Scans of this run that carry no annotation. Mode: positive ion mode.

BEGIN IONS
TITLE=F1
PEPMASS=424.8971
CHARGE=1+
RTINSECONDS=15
63.9260 4
90.9767 100
94.9458 4
157.8698 4
220.9348 66
224.2413 5
230.8937 6
288.9218 29
317.8484 5
END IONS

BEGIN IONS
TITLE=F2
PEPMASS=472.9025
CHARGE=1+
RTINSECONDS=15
64.9779 93
80.9481 22
82.9452 9
90.9770 17
158.9622 8
200.9524 100
255.9588 10
265.8665 7
278.8945 9
END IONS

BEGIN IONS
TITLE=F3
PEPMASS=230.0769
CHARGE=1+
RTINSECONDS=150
67.0909 5
67.9475 4
70.0655 10
84.9601 8
141.8784 5
156.8585 4
230.0769 100
END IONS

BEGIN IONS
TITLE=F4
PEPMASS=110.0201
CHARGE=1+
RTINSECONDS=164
67.0547 3
72.9375 5
77.9991 17
79.0546 3
81.0701 5
86.0065 2
87.0042 100
90.9477 3
96.0094 11
105.0033 3
END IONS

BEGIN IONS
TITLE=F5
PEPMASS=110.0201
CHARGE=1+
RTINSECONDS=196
67.0546 4
72.9374 4
77.9990 15
81.0701 3
86.0067 2
87.0042 100
90.9478 2
96.0094 8
105.0034 3
END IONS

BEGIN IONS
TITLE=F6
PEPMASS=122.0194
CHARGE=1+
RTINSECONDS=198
51.9352 1
55.9350 1
56.9653 9
60.9869 3
61.0077 1
61.0872 1
70.0131 7
72.9375 11
78.9973 5
79.0181 33
79.0545 1
82.0139 1
88.0233 13
90.9479 3
93.0699 1
95.0854 1
97.0078 22
97.0286 2
99.0034 6
100.0244 4
104.0085 3
105.0697 1
108.9585 1
112.0625 1
113.9636 2
116.9663 4
118.0353 1
120.0232 1
122.0193 100
END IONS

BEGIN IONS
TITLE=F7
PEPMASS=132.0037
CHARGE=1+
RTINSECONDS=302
72.9375 69
80.9928 7
86.0965 14
88.0045 23
89.0020 10
90.9032 10
90.9479 23
91.1275 5
97.0089 17
98.0077 7
99.0035 52
107.9500 5
113.9641 35
114.0631 6
122.0193 100
END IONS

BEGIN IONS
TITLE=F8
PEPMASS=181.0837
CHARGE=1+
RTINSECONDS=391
56.9653 56
57.9355 4
97.9913 13
98.9612 6
113.9633 6
116.0018 9
116.9720 100
123.0415 28
123.0802 6
134.0121 7
139.9879 18
140.0684 8
148.9616 5
181.0841 9
END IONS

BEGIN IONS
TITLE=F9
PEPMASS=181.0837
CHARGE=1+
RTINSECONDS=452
56.9654 5
57.9354 5
97.9914 2
98.9615 6
116.0024 2
116.9720 100
123.0420 12
139.9880 23
148.9625 4
181.0840 6
END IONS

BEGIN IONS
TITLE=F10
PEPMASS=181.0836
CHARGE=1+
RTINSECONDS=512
56.0248 2
57.9352 6
98.9617 6
113.9634 2
116.9719 100
123.0417 11
123.0805 4
139.9879 26
140.0677 3
148.9615 4
181.0837 7
END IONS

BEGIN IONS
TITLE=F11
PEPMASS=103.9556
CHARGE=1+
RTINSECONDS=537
58.0657 16
62.9296 100
71.9992 6
103.9555 7
END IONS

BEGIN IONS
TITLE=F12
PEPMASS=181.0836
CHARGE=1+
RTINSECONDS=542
57.9353 8
67.0692 5
98.9616 7
100.0934 3
110.0459 4
113.9648 3
116.9720 100
123.0417 14
123.0807 8
138.0414 4
139.9884 22
149.0407 4
END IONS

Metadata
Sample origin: Pseudomonas psychrophila
MS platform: Q Exactive
Preparation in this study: Bacterial SPE extracts; C18 reversed-phase UHPLC, Thermo Q Exactive, positive polarity LC-MS/MS.
Sample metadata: method: C18 RP, positive, Q Exactive
Data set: Pseudomonas psychrophila strain JB418 W and M
Tags: bacteria, cheese culture
Repository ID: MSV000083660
